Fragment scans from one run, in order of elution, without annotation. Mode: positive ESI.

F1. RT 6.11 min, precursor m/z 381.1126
93.073; 7 | 105.035; 6 | 107.088; 7 | 109.105; 7 | 111.123; 9 | 117.057; 8 | 121.120; 6 | 123.121; 6 | 139.075; 5 | 147.121; 6 | 148.121; 6 | 175.133; 9 | 175.155; 7 | 195.125; 8 | 211.140; 7 | 221.188; 6 | 224.205; 5 | 234.162; 6 | 237.192; 6 | 242.153; 6 | 252.241; 7 | 269.118; 6 | 273.124; 6 | 322.304; 9 | 326.163; 8 | 339.204; 8 | 345.238; 6 | 347.225; 7 | 350.674; 7 | 357.208; 8 | 361.250; 6 | 363.314; 10 | 364.325; 6 | 379.199; 10 | 379.294; 9 | 381.112; 100

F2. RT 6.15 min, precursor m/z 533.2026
102.071; 2 | 105.035; 18 | 121.068; 2 | 133.091; 2 | 135.086; 2 | 149.060; 2 | 160.995; 8 | 163.078; 19 | 164.084; 4 | 179.005; 2 | 209.069; 2 | 249.046; 2 | 252.073; 3 | 261.077; 2 | 283.028; 2 | 301.045; 2 | 301.110; 8 | 320.052; 2 | 323.050; 2 | 351.150; 3 | 361.964; 2 | 362.130; 100 | 363.132; 17 | 363.184; 2 | 364.130; 2 | 381.102; 9 | 399.114; 8 | 400.113; 3 | 479.335; 2 | 503.140; 23 | 504.140; 9 | 505.141; 3 | 521.149; 3 | 522.157; 5 | 531.342; 2 | 531.385; 2

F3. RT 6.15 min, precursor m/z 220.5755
79.021; 13 | 105.035; 100 | 105.059; 14 | 105.139; 7 | 106.041; 17 | 106.866; 5 | 107.039; 14 | 115.060; 12 | 151.077; 10 | 160.993; 39 | 163.078; 43 | 164.004; 15 | 164.078; 11 | 164.980; 11 | 165.088; 10 | 179.001; 36 | 197.019; 19 | 200.067; 11 | 201.005; 14 | 204.182; 4 | 209.030; 10 | 209.067; 61 | 209.839; 4 | 209.900; 8 | 211.065; 14 | 212.984; 13 | 215.020; 10 | 216.076; 16 | 218.079; 14

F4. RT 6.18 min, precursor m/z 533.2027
105.036; 30 | 111.076; 7 | 117.093; 6 | 125.129; 6 | 133.087; 12 | 135.123; 7 | 149.061; 9 | 150.111; 7 | 151.112; 10 | 163.080; 35 | 164.080; 8 | 166.116; 7 | 177.115; 7 | 192.140; 7 | 209.065; 7 | 227.133; 12 | 243.150; 7 | 263.202; 7 | 301.040; 8 | 301.111; 10 | 327.290; 8 | 351.158; 6 | 361.968; 8 | 362.127; 100 | 362.690; 6 | 363.130; 13 | 381.103; 15 | 399.111; 12 | 405.249; 6 | 495.341; 8 | 503.142; 17 | 504.147; 15 | 521.147; 13 | 522.162; 7 | 531.329; 8 | 531.360; 10

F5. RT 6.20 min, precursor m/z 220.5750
95.088; 21 | 99.085; 23 | 105.034; 100 | 106.039; 29 | 107.086; 20 | 108.976; 23 | 119.091; 17 | 123.017; 33 | 135.125; 26 | 144.921; 25 | 160.989; 21 | 163.076; 61 | 163.147; 16 | 164.983; 22 | 176.155; 14 | 179.004; 39 | 188.010; 24 | 193.014; 25 | 196.031; 31 | 197.014; 60 | 209.065; 52 | 210.067; 17 | 211.036; 18 | 215.024; 25

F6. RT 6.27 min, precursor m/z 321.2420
85.103; 15 | 99.119; 16 | 107.089; 12 | 111.117; 22 | 121.106; 15 | 123.119; 15 | 151.097; 19 | 153.100; 11 | 153.161; 15 | 155.109; 11 | 163.151; 25 | 168.193; 15 | 179.008; 14 | 179.147; 12 | 179.184; 13 | 181.161; 21 | 190.177; 13 | 191.144; 16 | 192.101; 17 | 193.094; 14 | 193.197; 11 | 200.110; 16 | 245.230; 22 | 246.231; 14 | 249.125; 14 | 253.018; 13 | 263.239; 20 | 267.132; 15 | 277.215; 11 | 281.211; 11 | 281.246; 31 | 282.258; 15 | 301.097; 13 | 304.196; 23 | 304.239; 11 | 321.242; 100

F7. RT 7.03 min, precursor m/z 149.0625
76.082; 11 | 90.886; 4 | 105.036; 34 | 106.001; 8 | 120.096; 7 | 121.028; 4 | 137.842; 8 | 149.062; 100

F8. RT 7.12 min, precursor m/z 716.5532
89.062; 20 | 117.092; 12 | 131.076; 8 | 133.088; 44 | 133.113; 9 | 134.094; 8 | 141.172; 9 | 143.110; 7 | 147.107; 8 | 162.126; 7 | 171.106; 8 | 173.156; 33 | 177.113; 23 | 183.133; 9 | 207.981; 8 | 213.144; 7 | 223.164; 9 | 234.180; 8 | 245.135; 8 | 281.275; 7 | 391.242; 11 | 395.370; 9 | 417.209; 7 | 437.441; 7 | 441.292; 10 | 455.379; 7 | 477.413; 7 | 546.305; 8 | 564.419; 9 | 659.960; 8 | 699.521; 34 | 700.536; 9 | 713.476; 9 | 713.535; 18 | 714.513; 9 | 716.551; 100

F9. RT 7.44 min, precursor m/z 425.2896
97.108; 3 | 130.164; 4 | 134.113; 4 | 149.024; 6 | 149.066; 7 | 151.109; 4 | 161.134; 6 | 167.145; 4 | 168.113; 4 | 169.122; 4 | 171.142; 4 | 180.990; 9 | 187.114; 4 | 201.163; 4 | 205.175; 3 | 215.177; 4 | 223.140; 4 | 225.226; 4 | 239.186; 4 | 269.216; 4 | 275.236; 3 | 277.967; 4 | 311.132; 4 | 322.317; 4 | 325.054; 4 | 333.255; 4 | 345.352; 4 | 347.317; 4 | 367.339; 5 | 377.238; 4 | 405.326; 4 | 407.336; 4 | 409.345; 5 | 423.246; 5 | 423.345; 6 | 425.289; 100

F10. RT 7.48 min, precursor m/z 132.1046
74.940; 14 | 86.099; 100 | 100.960; 14 | 103.921; 5 | 111.024; 18 | 113.021; 12 | 132.105; 69

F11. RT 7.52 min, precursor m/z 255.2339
83.054; 53 | 84.099; 49 | 93.073; 35 | 97.066; 41 | 97.101; 40 | 99.117; 59 | 101.076; 42 | 105.037; 47 | 111.122; 93 | 121.108; 39 | 125.142; 44 | 127.121; 37 | 127.152; 39 | 129.908; 36 | 133.085; 36 | 135.118; 39 | 137.134; 45 | 139.112; 57 | 139.134; 34 | 141.143; 44 | 143.117; 40 | 149.137; 38 | 153.131; 66 | 157.173; 36 | 163.073; 50 | 167.147; 58 | 187.166; 40 | 202.035; 43 | 209.155; 47 | 213.022; 36 | 213.181; 64 | 219.212; 78 | 220.213; 70 | 237.224; 100 | 239.131; 66 | 255.237; 81

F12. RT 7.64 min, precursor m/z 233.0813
135.024; 11 | 149.132; 11 | 171.139; 11 | 174.970; 10 | 176.058; 3 | 203.992; 7 | 233.081; 100

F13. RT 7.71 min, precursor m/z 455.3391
85.103; 9 | 97.067; 9 | 101.062; 9 | 107.090; 8 | 123.081; 8 | 129.089; 9 | 130.162; 8 | 132.101; 8 | 137.136; 9 | 146.096; 11 | 150.129; 7 | 159.083; 8 | 169.125; 8 | 171.100; 7 | 173.085; 7 | 174.140; 8 | 183.122; 8 | 185.132; 9 | 188.132; 8 | 189.167; 8 | 197.118; 10 | 200.143; 8 | 204.111; 7 | 207.147; 9 | 239.149; 12 | 251.052; 8 | 271.280; 9 | 325.306; 9 | 351.314; 9 | 395.413; 9 | 418.269; 7 | 421.405; 8 | 436.348; 8 | 437.337; 8 | 453.327; 11 | 455.334; 100

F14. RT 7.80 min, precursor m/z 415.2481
90.055; 9 | 95.086; 10 | 97.068; 18 | 113.067; 12 | 113.097; 12 | 119.091; 9 | 121.100; 9 | 125.065; 9 | 130.158; 9 | 135.115; 9 | 142.097; 13 | 151.107; 12 | 166.134; 11 | 187.150; 9 | 189.135; 9 | 238.155; 9 | 259.177; 9 | 261.190; 10 | 275.273; 9 | 293.007; 11 | 301.082; 9 | 309.281; 16 | 330.210; 9 | 335.290; 9 | 351.296; 10 | 379.291; 10 | 379.316; 10 | 381.292; 9 | 396.327; 9 | 397.356; 13 | 398.346; 23 | 399.322; 18 | 400.314; 11 | 413.292; 11 | 413.331; 16 | 415.248; 100

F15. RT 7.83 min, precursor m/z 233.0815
109.103; 16 | 111.118; 20 | 123.122; 16 | 125.140; 15 | 127.105; 18 | 141.061; 10 | 152.135; 9 | 176.993; 15 | 180.141; 17 | 217.974; 17 | 218.150; 10 | 233.082; 100

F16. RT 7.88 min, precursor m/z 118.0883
91.057; 5 | 100.117; 26 | 118.089; 100

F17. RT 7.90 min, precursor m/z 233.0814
81.073; 22 | 83.090; 25 | 112.122; 24 | 113.908; 21 | 129.055; 19 | 144.894; 18 | 174.072; 25 | 175.070; 15 | 215.136; 19 | 233.081; 100

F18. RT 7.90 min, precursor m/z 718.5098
101.062; 9 | 105.038; 10 | 132.106; 11 | 133.089; 11 | 147.105; 12 | 147.123; 10 | 149.063; 100 | 161.130; 9 | 175.120; 10 | 177.114; 9 | 195.111; 11 | 196.134; 9 | 236.167; 9 | 277.219; 9 | 278.196; 10 | 282.279; 14 | 284.702; 10 | 289.039; 9 | 293.759; 11 | 300.068; 9 | 319.260; 9 | 337.105; 26 | 337.240; 16 | 365.133; 10 | 395.306; 13 | 403.350; 9 | 425.369; 10 | 568.227; 9 | 620.372; 11 | 659.424; 9 | 682.491; 9 | 701.482; 10 | 714.924; 9 | 715.491; 14 | 716.403; 9 | 718.511; 76

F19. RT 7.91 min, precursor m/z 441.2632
80.056; 3 | 91.057; 3 | 93.073; 3 | 95.053; 4 | 95.088; 4 | 109.104; 4 | 111.116; 4 | 137.133; 3 | 141.132; 3 | 147.119; 4 | 149.137; 3 | 153.098; 3 | 155.106; 3 | 159.087; 3 | 159.123; 5 | 187.144; 3 | 188.135; 5 | 191.183; 6 | 195.183; 3 | 199.148; 3 | 217.203; 4 | 229.157; 3 | 234.168; 3 | 243.156; 4 | 243.212; 3 | 252.121; 3 | 339.226; 3 | 365.209; 3 | 421.353; 3 | 422.355; 3 | 423.297; 3 | 423.370; 5 | 424.350; 3 | 425.379; 4 | 439.359; 6 | 441.263; 100

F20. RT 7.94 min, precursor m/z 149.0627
100.101; 11 | 105.037; 52 | 116.951; 13 | 142.056; 9 | 149.062; 100

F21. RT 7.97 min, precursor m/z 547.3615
101.064; 5 | 105.078; 4 | 111.118; 4 | 114.963; 4 | 133.088; 5 | 134.097; 4 | 150.066; 4 | 151.063; 4 | 158.972; 5 | 161.092; 4 | 166.088; 4 | 173.127; 5 | 199.141; 5 | 211.100; 5 | 217.165; 4 | 240.152; 4 | 247.206; 5 | 281.272; 5 | 282.283; 6 | 303.688; 4 | 329.734; 5 | 332.218; 5 | 337.103; 6 | 338.111; 5 | 339.119; 4 | 349.216; 5 | 440.791; 4 | 443.014; 5 | 447.275; 4 | 455.332; 5 | 510.382; 4 | 526.404; 4 | 544.416; 5 | 545.326; 5 | 545.396; 6 | 547.363; 100

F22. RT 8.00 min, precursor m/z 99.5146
74.938; 29 | 86.245; 46 | 88.004; 13 | 89.003; 39 | 99.515; 100

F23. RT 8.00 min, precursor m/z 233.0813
174.104; 20 | 190.916; 26 | 192.148; 14 | 229.055; 19 | 231.230; 9 | 233.080; 100

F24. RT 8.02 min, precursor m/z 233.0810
121.069; 14 | 123.121; 13 | 147.884; 4 | 179.181; 12 | 181.057; 13 | 189.137; 18 | 191.089; 14 | 233.081; 100

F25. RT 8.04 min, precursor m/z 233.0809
95.053; 12 | 201.157; 7 | 215.807; 12 | 221.844; 1 | 233.081; 100

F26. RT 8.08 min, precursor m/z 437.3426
89.062; 6 | 123.046; 6 | 125.100; 6 | 133.083; 5 | 142.094; 6 | 147.121; 8 | 149.063; 12 | 161.127; 5 | 163.157; 8 | 164.986; 5 | 166.090; 7 | 179.078; 7 | 183.149; 5 | 193.086; 5 | 195.130; 6 | 197.129; 6 | 213.120; 6 | 231.137; 12 | 234.155; 5 | 239.158; 5 | 249.235; 6 | 253.201; 6 | 253.214; 5 | 293.231; 6 | 299.084; 6 | 315.259; 6 | 325.287; 5 | 347.291; 6 | 364.248; 6 | 379.307; 5 | 406.286; 6 | 419.237; 5 | 419.374; 8 | 420.380; 9 | 435.315; 5 | 437.342; 100

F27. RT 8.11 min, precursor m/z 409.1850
83.086; 5 | 87.045; 5 | 89.044; 4 | 89.068; 4 | 95.123; 4 | 96.091; 4 | 105.035; 4 | 116.056; 21 | 121.104; 5 | 125.140; 4 | 149.060; 4 | 149.135; 4 | 153.097; 5 | 163.163; 4 | 172.074; 5 | 172.118; 100 | 173.120; 12 | 174.116; 7 | 175.148; 4 | 177.120; 5 | 177.165; 8 | 183.125; 5 | 204.089; 31 | 205.094; 5 | 206.082; 5 | 220.157; 4 | 241.217; 10 | 242.215; 5 | 257.190; 4 | 269.130; 4 | 389.328; 4 | 390.279; 5 | 393.254; 4 | 393.326; 5 | 407.324; 4 | 407.371; 4

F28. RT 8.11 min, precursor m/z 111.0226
82.282; 6 | 99.515; 100 | 100.513; 54 | 108.520; 60 | 109.515; 70 | 111.026; 81

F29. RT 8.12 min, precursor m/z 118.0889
78.020; 3 | 100.886; 4 | 115.969; 11 | 118.089; 100

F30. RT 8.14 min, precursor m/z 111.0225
78.999; 100 | 97.010; 46 | 98.004; 48 | 100.954; 31 | 101.010; 60 | 103.998; 38

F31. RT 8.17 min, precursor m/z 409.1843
83.095; 20 | 95.090; 14 | 97.073; 15 | 97.104; 15 | 107.084; 15 | 109.107; 30 | 115.110; 16 | 116.056; 15 | 123.127; 16 | 124.091; 20 | 141.088; 30 | 142.094; 17 | 147.124; 28 | 159.133; 20 | 163.150; 15 | 168.817; 14 | 172.119; 100 | 172.160; 15 | 173.122; 36 | 174.109; 16 | 195.083; 15 | 204.090; 31 | 205.092; 22 | 206.078; 19 | 231.075; 19 | 233.241; 14 | 241.219; 14 | 284.267; 16 | 311.234; 15 | 313.292; 17 | 367.781; 19 | 373.253; 15 | 391.329; 14 | 407.208; 16 | 407.315; 41 | 407.374; 24

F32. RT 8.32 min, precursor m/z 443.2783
95.090; 10 | 107.039; 5 | 107.092; 5 | 108.090; 10 | 123.121; 5 | 127.938; 5 | 135.117; 9 | 138.139; 6 | 149.136; 9 | 150.068; 5 | 151.112; 5 | 161.100; 6 | 163.151; 5 | 174.989; 5 | 177.167; 6 | 183.122; 6 | 187.103; 5 | 189.170; 12 | 198.970; 6 | 199.166; 6 | 206.138; 6 | 211.157; 6 | 257.161; 6 | 313.289; 6 | 333.107; 7 | 354.339; 5 | 359.962; 5 | 369.208; 5 | 389.173; 8 | 399.364; 7 | 427.359; 17 | 437.383; 5 | 440.356; 9 | 441.268; 8 | 441.341; 37 | 443.279; 100

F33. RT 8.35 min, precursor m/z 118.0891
84.941; 12 | 118.088; 100

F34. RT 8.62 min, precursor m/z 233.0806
109.068; 10 | 167.148; 10 | 172.941; 5 | 190.106; 9 | 190.902; 14 | 190.973; 6 | 233.079; 100

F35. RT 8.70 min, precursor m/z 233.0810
157.954; 3 | 173.111; 9 | 229.925; 2 | 233.081; 100

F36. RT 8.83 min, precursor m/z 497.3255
87.045; 3 | 93.865; 3 | 103.958; 4 | 110.065; 3 | 117.096; 4 | 131.071; 3 | 157.081; 3 | 167.114; 3 | 173.119; 3 | 177.011; 4 | 179.181; 3 | 188.130; 3 | 213.141; 3 | 215.095; 3 | 229.052; 3 | 269.215; 2 | 280.865; 3 | 293.068; 3 | 295.263; 3 | 297.265; 4 | 333.280; 3 | 337.111; 3 | 386.980; 3 | 390.173; 3 | 419.310; 3 | 421.307; 3 | 437.167; 3 | 440.477; 3 | 441.809; 3 | 453.366; 3 | 469.347; 4 | 477.448; 3 | 477.669; 3 | 479.299; 3 | 495.304; 5 | 497.326; 100

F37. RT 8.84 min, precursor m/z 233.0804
174.109; 10 | 185.979; 8 | 190.902; 6 | 191.903; 7 | 194.220; 7 | 211.952; 7 | 215.040; 11 | 233.082; 100

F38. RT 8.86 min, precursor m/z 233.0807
132.099; 12 | 151.099; 5 | 160.120; 12 | 173.035; 13 | 179.110; 11 | 187.000; 10 | 190.136; 8 | 190.905; 10 | 191.900; 7 | 194.159; 13 | 215.087; 4 | 233.083; 100

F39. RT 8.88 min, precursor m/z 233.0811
136.086; 16 | 148.092; 16 | 150.104; 13 | 159.002; 10 | 163.890; 11 | 166.064; 11 | 183.863; 14 | 205.939; 14 | 216.062; 10 | 230.879; 11 | 230.933; 4 | 233.081; 100

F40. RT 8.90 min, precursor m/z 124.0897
83.065; 11 | 83.960; 9 | 97.929; 1 | 107.059; 3 | 119.958; 6 | 124.089; 100

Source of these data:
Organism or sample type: Homo sapiens
Instrument: maXis
Preparation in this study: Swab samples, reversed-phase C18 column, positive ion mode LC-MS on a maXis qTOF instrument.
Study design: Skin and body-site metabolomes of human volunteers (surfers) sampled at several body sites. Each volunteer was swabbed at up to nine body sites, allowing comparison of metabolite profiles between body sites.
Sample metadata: material: skin swab, head; method: C18 column, positive mode, maXis
Dataset: Surferbiome Morocco
Keywords: surferbiome, americangut
